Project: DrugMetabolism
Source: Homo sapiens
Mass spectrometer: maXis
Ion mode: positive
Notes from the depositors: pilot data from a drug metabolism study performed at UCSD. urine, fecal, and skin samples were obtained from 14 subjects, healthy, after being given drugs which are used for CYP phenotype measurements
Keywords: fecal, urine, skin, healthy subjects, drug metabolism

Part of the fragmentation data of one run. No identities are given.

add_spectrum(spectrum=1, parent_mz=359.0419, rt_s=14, mz=[96.923, 114.893, 134.020, 138.052, 179.002, 180.895, 189.059, 190.071, 199.988, 204.018, 220.071, 226.005, 232.893, 238.870, 241.215, 245.048, 246.852, 255.036, 269.047, 270.047, 271.050, 275.060, 282.855, 301.026, 302.033, 315.049, 323.010, 359.042], intensity=[62, 26, 18, 25, 22, 17, 25, 20, 66, 48, 27, 33, 47, 25, 26, 18, 18, 54, 336, 30, 47, 27, 18, 53, 27, 46, 30, 999])

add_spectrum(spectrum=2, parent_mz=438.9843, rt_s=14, mz=[80.947, 96.923, 112.894, 138.903, 164.929, 177.020, 191.039, 196.867, 198.861, 206.890, 207.012, 207.048, 219.084, 254.826, 255.030, 256.819, 264.911, 272.846, 281.012, 322.813, 337.038, 370.737, 381.019, 397.000, 403.008, 404.008, 421.022, 424.775], intensity=[152, 41, 35, 51, 48, 27, 85, 81, 31, 75, 63, 27, 41, 47, 31, 73, 36, 27, 39, 29, 30, 35, 190, 61, 999, 222, 56, 27])

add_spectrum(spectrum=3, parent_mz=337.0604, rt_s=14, mz=[80.947, 82.945, 96.924, 132.003, 138.047, 138.907, 164.028, 172.985, 178.001, 180.124, 180.904, 203.050, 203.076, 204.024, 205.023, 216.925, 217.054, 219.024, 220.067, 221.044, 233.038, 247.063, 263.248, 268.865, 279.057, 280.066, 280.095, 337.063], intensity=[66, 72, 64, 24, 60, 27, 21, 36, 32, 27, 48, 66, 129, 81, 33, 27, 29, 27, 64, 25, 26, 91, 38, 22, 24, 59, 30, 999])

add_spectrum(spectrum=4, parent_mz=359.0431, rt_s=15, mz=[96.924, 120.986, 146.017, 177.054, 178.007, 192.038, 199.988, 203.080, 204.023, 215.038, 218.004, 232.875, 239.105, 241.013, 255.032, 256.038, 257.044, 259.297, 269.046, 270.054, 271.068, 287.062, 299.004, 301.039, 302.042, 313.052, 315.053, 359.043], intensity=[26, 12, 14, 10, 11, 10, 45, 11, 32, 12, 10, 11, 10, 10, 20, 18, 23, 13, 181, 15, 15, 14, 11, 67, 16, 11, 26, 999])

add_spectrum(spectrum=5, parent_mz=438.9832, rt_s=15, mz=[80.947, 82.946, 96.921, 138.904, 140.904, 148.930, 198.859, 199.988, 203.050, 206.890, 222.888, 225.033, 253.927, 254.820, 256.822, 261.045, 293.106, 337.077, 362.806, 381.024, 382.030, 382.101, 397.000, 402.786, 403.005, 404.011, 405.015, 421.017], intensity=[185, 24, 50, 28, 25, 26, 42, 51, 58, 22, 58, 35, 25, 40, 36, 22, 30, 23, 28, 95, 44, 27, 55, 28, 999, 105, 29, 40])

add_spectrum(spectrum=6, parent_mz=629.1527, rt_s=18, mz=[279.053, 315.079, 337.060, 338.062, 339.061, 353.023, 629.153], intensity=[22, 107, 999, 132, 36, 22, 89])

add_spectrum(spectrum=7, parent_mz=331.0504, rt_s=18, mz=[80.946, 96.918, 98.917, 139.998, 154.039, 162.955, 164.931, 181.063, 183.051, 198.014, 199.070, 203.050, 207.040, 211.052, 213.058, 215.070, 225.051, 227.032, 234.022, 242.953, 243.060, 247.061, 261.073, 269.042, 287.052, 305.064, 307.072, 331.052], intensity=[54, 42, 35, 32, 38, 29, 35, 44, 42, 35, 31, 68, 37, 47, 55, 52, 66, 31, 34, 37, 127, 31, 49, 60, 330, 284, 30, 999])

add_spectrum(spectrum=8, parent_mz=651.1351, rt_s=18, mz=[203.056, 269.049, 315.077, 316.081, 317.086, 358.983, 359.042, 360.044, 375.013, 376.011, 381.021, 403.008, 439.000, 651.136], intensity=[54, 41, 999, 150, 48, 30, 880, 86, 39, 24, 57, 40, 39, 385])

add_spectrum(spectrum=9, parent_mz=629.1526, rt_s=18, mz=[279.055, 315.077, 337.061, 338.063, 339.062, 402.998, 629.149], intensity=[22, 114, 999, 114, 23, 31, 63])

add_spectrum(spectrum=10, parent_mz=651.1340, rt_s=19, mz=[112.896, 269.047, 301.041, 315.022, 315.079, 316.080, 317.078, 337.062, 359.041, 360.051, 361.048, 377.000, 381.030, 403.006, 418.984, 438.985, 472.991, 522.967, 651.134], intensity=[35, 30, 22, 33, 999, 133, 21, 43, 651, 25, 39, 22, 27, 103, 25, 53, 24, 26, 285])

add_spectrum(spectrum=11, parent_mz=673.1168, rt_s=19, mz=[138.056, 203.046, 233.047, 279.049, 301.036, 310.865, 315.080, 316.078, 331.069, 337.060, 338.064, 339.075, 359.040, 376.013, 377.013, 381.025, 382.016, 396.994, 403.007, 418.975, 438.968, 454.950, 456.949, 460.965, 494.965, 518.927, 580.016, 673.115], intensity=[32, 68, 44, 49, 32, 36, 681, 91, 39, 750, 37, 33, 111, 37, 38, 504, 70, 57, 78, 64, 39, 141, 89, 40, 74, 65, 33, 999])

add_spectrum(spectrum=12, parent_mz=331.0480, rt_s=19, mz=[132.990, 142.020, 142.948, 152.050, 161.999, 164.927, 167.013, 169.038, 174.003, 181.069, 183.041, 186.042, 191.038, 197.059, 201.055, 203.044, 217.069, 225.054, 229.005, 234.048, 251.035, 252.985, 263.039, 269.044, 287.055, 305.035, 305.067, 329.027], intensity=[224, 182, 182, 196, 189, 356, 238, 203, 175, 238, 251, 224, 251, 161, 210, 196, 272, 524, 175, 272, 238, 175, 196, 454, 754, 189, 999, 279])

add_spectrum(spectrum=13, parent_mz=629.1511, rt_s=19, mz=[315.076, 337.060, 338.065, 339.066, 629.153], intensity=[126, 999, 151, 47, 53])

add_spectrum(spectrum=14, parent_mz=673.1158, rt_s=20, mz=[199.992, 203.049, 204.018, 296.940, 315.077, 316.087, 316.757, 331.053, 337.060, 353.035, 359.040, 360.041, 375.014, 381.022, 382.028, 396.989, 403.009, 418.987, 441.514, 454.962, 460.959, 494.974, 508.954, 522.964, 614.465, 634.904, 639.726, 673.117], intensity=[54, 51, 69, 51, 729, 83, 57, 69, 999, 60, 127, 69, 92, 469, 60, 131, 84, 142, 68, 128, 57, 81, 65, 75, 53, 66, 69, 949])

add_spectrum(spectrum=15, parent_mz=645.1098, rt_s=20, mz=[249.010, 252.981, 258.977, 269.046, 284.872, 315.078, 349.120, 353.029, 353.975, 354.034, 355.036, 355.268, 359.037, 371.030, 373.059, 396.052, 413.905, 428.825, 454.100, 474.966, 489.959, 531.018, 539.950, 557.945, 558.988, 576.912, 608.951, 612.168], intensity=[44, 55, 34, 34, 60, 151, 43, 999, 50, 34, 138, 57, 75, 46, 121, 41, 57, 37, 50, 60, 48, 46, 59, 51, 53, 48, 43, 67])

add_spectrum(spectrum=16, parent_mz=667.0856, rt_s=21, mz=[178.052, 205.066, 234.979, 259.037, 264.991, 293.108, 296.075, 306.991, 315.080, 316.084, 322.940, 331.015, 353.022, 375.011, 381.032, 403.011, 406.941, 416.896, 416.935, 420.977, 450.984, 454.952, 488.948, 518.953, 532.183, 571.771, 622.027, 632.990], intensity=[89, 95, 92, 92, 113, 172, 132, 86, 270, 92, 104, 110, 116, 588, 147, 98, 101, 86, 86, 86, 110, 126, 172, 190, 92, 110, 999, 120])

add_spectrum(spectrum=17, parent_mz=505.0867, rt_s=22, mz=[138.051, 187.958, 203.074, 254.924, 310.983, 315.081, 316.026, 323.088, 335.914, 337.062, 338.062, 339.063, 346.992, 350.935, 368.076, 369.979, 374.967, 375.037, 397.923, 411.044, 412.062, 412.938, 412.974, 433.025, 466.947, 502.109, 502.959, 502.990], intensity=[84, 143, 133, 84, 71, 99, 96, 62, 71, 999, 140, 189, 90, 71, 71, 65, 59, 205, 105, 105, 81, 62, 102, 62, 102, 130, 68, 68])

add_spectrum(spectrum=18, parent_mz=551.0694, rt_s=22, mz=[150.980, 203.045, 206.967, 207.982, 242.009, 244.868, 262.879, 270.972, 296.872, 337.063, 338.771, 339.036, 359.043, 360.062, 361.034, 364.008, 381.042, 384.027, 390.966, 421.916, 433.016, 454.975, 459.011, 477.049, 480.933, 488.161, 514.896, 547.967], intensity=[135, 109, 64, 80, 112, 74, 84, 74, 61, 276, 80, 71, 999, 96, 103, 138, 74, 74, 74, 74, 58, 87, 64, 151, 64, 103, 61, 87])

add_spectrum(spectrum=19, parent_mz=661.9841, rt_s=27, mz=[203.054, 235.093, 263.090, 267.129, 273.994, 302.004, 353.024, 361.014, 373.024, 375.007, 375.971, 438.995, 450.989, 455.988, 478.991, 490.832, 500.965, 603.922, 622.010, 622.051, 659.986, 660.217, 661.983], intensity=[333, 135, 114, 153, 80, 108, 118, 59, 69, 66, 90, 69, 94, 94, 90, 80, 94, 87, 55, 132, 999, 114, 101])

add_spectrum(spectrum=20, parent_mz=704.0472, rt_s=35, mz=[80.945, 82.945, 161.016, 187.076, 300.986, 366.144, 381.005, 478.782, 554.132, 602.014, 622.024, 644.006, 644.792, 644.976, 645.010, 646.015, 648.649, 655.862, 662.034, 688.061], intensity=[50, 67, 82, 60, 50, 82, 67, 84, 38, 94, 58, 999, 60, 60, 305, 122, 70, 58, 41, 60])

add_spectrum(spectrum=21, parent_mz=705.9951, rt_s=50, mz=[86.095, 268.989, 412.806, 490.916, 503.739, 546.971, 561.182, 604.844, 622.021, 634.747, 644.012, 645.015, 646.022], intensity=[48, 25, 22, 23, 35, 21, 35, 34, 33, 26, 999, 211, 40])

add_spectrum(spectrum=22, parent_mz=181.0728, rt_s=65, mz=[84.962, 108.054, 138.058, 139.069, 139.965, 141.958, 159.915, 159.967], intensity=[379, 280, 360, 270, 190, 999, 490, 579])

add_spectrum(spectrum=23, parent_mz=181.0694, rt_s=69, mz=[97.968, 138.064, 141.958, 151.947, 157.975, 181.070], intensity=[103, 148, 118, 43, 103, 999])

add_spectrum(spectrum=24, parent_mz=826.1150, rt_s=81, mz=[145.083, 175.033, 188.071, 205.102, 206.967, 207.064, 249.059, 265.034, 288.920, 331.958, 406.853, 469.147, 552.761, 558.021, 565.223, 617.854, 622.029, 623.030, 624.032, 642.041, 644.006, 650.668, 686.946, 719.727, 721.322, 738.898, 739.790, 795.152], intensity=[63, 35, 165, 208, 47, 40, 32, 52, 40, 31, 26, 46, 43, 83, 40, 28, 999, 213, 109, 52, 89, 34, 43, 35, 31, 31, 32, 35])

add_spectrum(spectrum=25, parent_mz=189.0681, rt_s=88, mz=[84.956, 113.962, 118.063, 119.065, 125.981, 142.062, 143.071, 144.078, 145.093, 146.058, 147.064, 160.074, 170.060], intensity=[29, 43, 123, 30, 40, 41, 105, 198, 51, 999, 95, 28, 51])

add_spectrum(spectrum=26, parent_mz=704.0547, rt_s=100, mz=[84.081, 84.910, 383.237, 428.908, 462.919, 580.885, 642.842, 643.215, 644.007, 645.010, 645.079, 664.852], intensity=[49, 24, 21, 26, 22, 33, 42, 28, 999, 122, 26, 33])

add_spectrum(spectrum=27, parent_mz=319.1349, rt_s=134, mz=[138.052, 201.092, 205.041, 240.096, 260.063, 261.128, 319.135], intensity=[106, 94, 97, 114, 71, 60, 999])

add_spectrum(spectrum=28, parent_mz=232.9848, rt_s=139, mz=[125.935, 153.030, 171.029, 232.984], intensity=[44, 145, 64, 999])

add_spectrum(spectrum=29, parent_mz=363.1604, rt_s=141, mz=[110.034, 211.094, 246.931, 264.999, 330.138, 361.227, 363.160], intensity=[61, 128, 77, 81, 91, 192, 999])

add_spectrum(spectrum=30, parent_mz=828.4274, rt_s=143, mz=[80.946, 183.149, 209.110, 211.088, 226.941, 227.069, 470.358, 512.793, 518.219, 544.264, 548.082, 561.785, 567.298, 590.304, 608.277, 695.928, 700.074, 713.717, 727.263, 740.191, 753.400, 754.722, 755.785, 773.902, 786.585, 794.393, 818.026, 828.427], intensity=[760, 717, 608, 695, 651, 912, 999, 673, 673, 781, 781, 630, 651, 781, 673, 717, 651, 608, 738, 934, 695, 934, 651, 868, 695, 868, 825, 781])

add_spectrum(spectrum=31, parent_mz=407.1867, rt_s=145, mz=[82.945, 129.068, 175.117, 250.143, 300.134, 300.914, 332.285, 342.813, 348.867, 354.946, 376.840, 401.270, 405.252, 407.190], intensity=[62, 62, 77, 77, 65, 85, 80, 104, 57, 82, 47, 60, 147, 999])

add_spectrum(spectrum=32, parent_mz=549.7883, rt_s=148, mz=[86.096, 110.069, 135.003, 138.062, 159.092, 160.090, 169.074, 170.056, 175.121, 199.072, 218.140, 235.978, 251.130, 271.182, 288.106, 296.152, 297.160, 314.989, 324.145, 325.140, 347.148, 447.291, 453.188, 473.723, 525.998, 527.861, 541.281, 549.787], intensity=[32, 70, 24, 27, 41, 25, 43, 26, 75, 23, 28, 26, 71, 33, 24, 211, 38, 30, 109, 23, 28, 25, 47, 28, 23, 22, 35, 999])

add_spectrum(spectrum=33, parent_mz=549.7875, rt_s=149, mz=[86.095, 110.069, 112.075, 139.064, 159.090, 165.073, 175.118, 187.085, 196.937, 243.111, 243.130, 272.172, 288.207, 293.014, 296.143, 299.098, 324.145, 359.190, 381.177, 384.257, 428.280, 452.237, 468.174, 490.926, 503.592, 517.264, 541.175, 549.791], intensity=[34, 114, 34, 36, 60, 74, 119, 35, 37, 38, 46, 88, 44, 36, 147, 34, 230, 40, 33, 37, 34, 38, 40, 33, 41, 34, 37, 999])

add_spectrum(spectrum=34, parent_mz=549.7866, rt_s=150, mz=[110.068, 165.073, 175.114, 202.128, 209.908, 238.900, 242.084, 252.110, 267.137, 272.037, 279.191, 288.123, 293.013, 300.912, 308.975, 324.133, 340.868, 372.213, 416.874, 421.009, 435.176, 446.890, 472.298, 476.999, 488.977, 546.072, 548.285, 549.785], intensity=[81, 62, 72, 83, 62, 64, 72, 47, 62, 62, 95, 53, 64, 68, 76, 64, 62, 62, 59, 51, 62, 55, 45, 55, 45, 57, 89, 999])

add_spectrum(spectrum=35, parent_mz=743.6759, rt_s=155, mz=[214.072, 241.137, 333.180, 344.974, 349.113, 400.130, 498.193, 504.756, 578.819, 651.832, 654.959, 664.812, 664.965, 680.346, 680.865, 682.313, 687.336, 694.358, 703.921, 710.651, 715.680, 720.649, 725.999, 737.369, 738.028, 738.663, 739.869, 743.674], intensity=[74, 103, 99, 85, 91, 68, 130, 79, 77, 101, 85, 70, 87, 174, 155, 70, 97, 83, 68, 77, 85, 79, 108, 70, 70, 81, 83, 999])

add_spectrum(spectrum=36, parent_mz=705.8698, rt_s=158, mz=[84.907, 86.103, 90.971, 173.126, 182.097, 354.836, 378.141, 387.058, 403.751, 428.243, 455.759, 467.209, 516.263, 517.131, 540.863, 556.345, 558.759, 564.799, 567.983, 573.832, 603.012, 643.929, 644.014, 645.023, 646.004, 646.811, 648.946, 694.315], intensity=[30, 74, 35, 39, 56, 46, 38, 42, 29, 47, 56, 32, 32, 38, 52, 56, 52, 52, 52, 39, 58, 36, 999, 295, 106, 35, 55, 44])

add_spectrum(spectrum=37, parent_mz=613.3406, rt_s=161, mz=[189.020, 272.084, 274.990, 307.223, 325.056, 358.111, 359.132, 361.141, 364.824, 385.084, 387.977, 413.972, 433.075, 434.065, 435.079, 436.077, 439.071, 440.104, 441.091, 496.844, 496.963, 505.146, 545.258, 560.935, 589.042, 590.007, 611.105, 613.349], intensity=[101, 92, 83, 104, 80, 110, 71, 77, 89, 89, 80, 98, 83, 193, 500, 202, 77, 104, 152, 89, 98, 101, 71, 89, 71, 77, 178, 999])

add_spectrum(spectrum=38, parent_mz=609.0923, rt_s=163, mz=[203.035, 216.921, 268.922, 268.974, 272.963, 319.015, 338.832, 370.984, 376.176, 395.839, 425.000, 431.026, 433.063, 434.065, 435.078, 437.038, 438.954, 439.078, 451.077, 452.078, 455.003, 455.059, 484.116, 486.911, 489.037, 490.090, 566.947, 609.098], intensity=[230, 120, 84, 80, 80, 80, 104, 100, 134, 120, 84, 124, 999, 254, 217, 80, 130, 197, 351, 154, 107, 94, 87, 174, 84, 80, 107, 294])

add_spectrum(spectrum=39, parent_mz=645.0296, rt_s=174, mz=[76.040, 158.076, 278.160, 290.054, 344.873, 412.193, 413.285, 423.778, 430.306, 439.087, 448.299, 449.303, 485.784, 488.164, 519.105, 522.799, 524.719, 528.863, 557.188, 563.358, 581.704, 586.814, 600.035, 600.743, 600.793, 607.222], intensity=[515, 531, 515, 515, 250, 453, 328, 281, 999, 281, 343, 593, 297, 578, 562, 640, 406, 312, 281, 765, 265, 437, 328, 297, 281, 500])

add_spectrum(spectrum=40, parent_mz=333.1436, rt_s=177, mz=[83.020, 160.967, 189.018, 191.082, 198.092, 210.085, 211.089, 212.095, 225.069, 226.068, 241.095, 242.098, 247.065, 252.742, 252.985, 255.107, 273.109, 279.105, 283.106, 284.108, 301.115, 303.103, 303.126, 315.128, 317.283, 330.104, 331.185, 331.210], intensity=[124, 104, 111, 200, 152, 135, 135, 131, 142, 131, 308, 138, 169, 159, 100, 242, 166, 97, 999, 166, 601, 131, 104, 197, 145, 111, 214, 463])

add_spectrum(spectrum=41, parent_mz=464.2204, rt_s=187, mz=[193.076, 203.078, 211.121, 218.948, 228.027, 232.024, 238.104, 246.855, 253.130, 269.786, 271.199, 277.097, 288.158, 289.159, 297.120, 298.122, 318.156, 321.919, 348.094, 376.987, 377.168, 381.088, 384.021, 401.255, 403.897, 408.042, 413.036, 464.221], intensity=[110, 92, 76, 63, 55, 55, 112, 99, 60, 89, 81, 68, 259, 194, 544, 71, 55, 60, 99, 76, 58, 63, 78, 76, 71, 118, 99, 999])

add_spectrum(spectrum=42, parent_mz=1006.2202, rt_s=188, mz=[350.159, 370.153, 395.196, 402.964, 490.732, 512.851, 513.053, 643.936, 644.012, 645.015, 654.745, 715.027, 744.739, 747.858, 765.107, 791.147, 829.752, 834.226, 846.694, 865.358, 866.181, 873.556, 908.669, 913.999, 916.724, 925.856, 939.272, 952.043], intensity=[66, 57, 72, 63, 66, 72, 66, 66, 999, 245, 69, 112, 69, 60, 75, 63, 60, 100, 85, 72, 66, 103, 100, 87, 85, 60, 81, 69])

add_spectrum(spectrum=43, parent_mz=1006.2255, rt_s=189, mz=[121.024, 223.149, 260.073, 339.172, 385.069, 386.192, 398.896, 403.161, 437.204, 522.733, 644.015, 645.010, 645.999, 722.919, 794.710, 806.179, 814.460, 827.762, 833.700, 841.692, 871.898, 874.207, 883.264, 896.945, 909.709, 942.840, 957.128, 965.056], intensity=[123, 129, 66, 116, 70, 83, 110, 70, 60, 73, 999, 113, 86, 90, 113, 96, 60, 86, 110, 73, 73, 86, 110, 73, 103, 80, 63, 86])

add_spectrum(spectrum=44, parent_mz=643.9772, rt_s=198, mz=[142.942, 163.108, 224.127, 227.189, 272.929, 276.797, 289.054, 292.830, 391.108, 416.716, 447.294, 459.200, 462.037, 490.908, 495.810, 527.055, 538.902, 542.753, 552.782, 557.058, 582.863, 585.063, 587.703, 593.359, 599.207, 605.052, 625.298, 641.339], intensity=[764, 509, 784, 999, 353, 431, 411, 470, 921, 607, 353, 784, 431, 470, 706, 392, 509, 392, 529, 353, 470, 529, 588, 451, 490, 451, 451, 843])

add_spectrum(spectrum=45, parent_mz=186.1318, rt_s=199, mz=[75.026, 97.036, 101.060, 118.078, 119.087, 121.071, 127.093, 130.036, 144.993, 145.103, 162.996, 163.113, 165.050, 170.985, 181.009, 181.123, 186.128], intensity=[79, 85, 87, 85, 87, 97, 310, 79, 92, 681, 110, 999, 82, 87, 49, 282, 184])

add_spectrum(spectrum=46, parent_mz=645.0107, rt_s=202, mz=[90.055, 100.950, 219.130, 271.171, 287.143, 292.139, 345.139, 352.994, 396.913, 413.122, 415.275, 424.911, 466.750, 486.480, 490.907, 502.882, 506.101, 535.012, 540.791, 545.935, 552.162, 563.152, 587.018, 596.748, 617.718, 625.267, 642.289, 645.002], intensity=[484, 531, 578, 953, 562, 375, 453, 406, 500, 437, 328, 328, 390, 671, 406, 468, 640, 344, 484, 687, 422, 422, 344, 359, 531, 406, 781, 999])

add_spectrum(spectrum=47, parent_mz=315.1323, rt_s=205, mz=[136.080, 138.051, 157.048, 163.043, 180.070, 191.077, 199.081, 200.102, 214.080, 241.137, 260.149, 273.003, 275.937, 277.230, 288.138, 291.902, 297.119, 300.109, 315.135], intensity=[133, 116, 74, 91, 74, 102, 82, 76, 88, 150, 71, 147, 68, 119, 108, 82, 85, 130, 999])

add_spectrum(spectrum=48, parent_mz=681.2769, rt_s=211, mz=[179.175, 206.096, 221.230, 264.318, 286.127, 299.106, 299.137, 300.141, 315.134, 317.113, 350.893, 370.153, 412.159, 429.163, 430.166, 431.157, 491.842, 513.090, 529.209, 531.234, 566.223, 592.873, 603.877, 621.226, 622.913, 622.959, 638.973, 645.220], intensity=[65, 64, 62, 65, 86, 65, 999, 159, 62, 52, 64, 58, 75, 806, 307, 133, 84, 47, 52, 47, 67, 49, 64, 62, 49, 71, 71, 71])

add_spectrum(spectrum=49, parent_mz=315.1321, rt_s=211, mz=[120.079, 134.099, 148.066, 159.017, 178.889, 191.094, 194.917, 194.992, 196.858, 212.869, 225.098, 231.106, 244.121, 245.129, 252.103, 255.126, 269.115, 271.139, 274.017, 280.098, 296.122, 300.102, 305.123, 315.135], intensity=[70, 75, 83, 64, 70, 64, 59, 86, 72, 56, 75, 102, 88, 67, 107, 94, 62, 67, 51, 99, 67, 94, 62, 999])

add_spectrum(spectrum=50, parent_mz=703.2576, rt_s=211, mz=[80.947, 254.064, 304.975, 309.124, 373.074, 407.150, 417.157, 418.971, 441.897, 448.248, 467.134, 490.829, 492.177, 499.166, 533.935, 534.847, 541.257, 546.721, 552.998, 602.848, 621.851, 639.962, 643.911, 643.946, 644.016, 644.963, 645.030, 703.252], intensity=[145, 62, 87, 89, 60, 64, 66, 68, 68, 50, 60, 50, 52, 46, 54, 56, 66, 50, 46, 68, 68, 50, 111, 60, 999, 107, 147, 133])

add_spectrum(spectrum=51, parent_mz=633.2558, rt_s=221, mz=[199.118, 199.138, 206.100, 207.107, 239.115, 299.133, 300.146, 327.139, 355.166, 367.158, 401.350, 429.166, 436.892, 452.807, 455.273, 455.916, 469.009, 472.254, 497.158, 514.240, 548.237, 551.160, 552.235, 560.991, 570.966, 585.310, 631.153, 633.256], intensity=[52, 100, 53, 65, 46, 330, 89, 86, 91, 52, 60, 57, 52, 46, 83, 46, 57, 55, 48, 69, 67, 62, 72, 58, 64, 79, 52, 999])
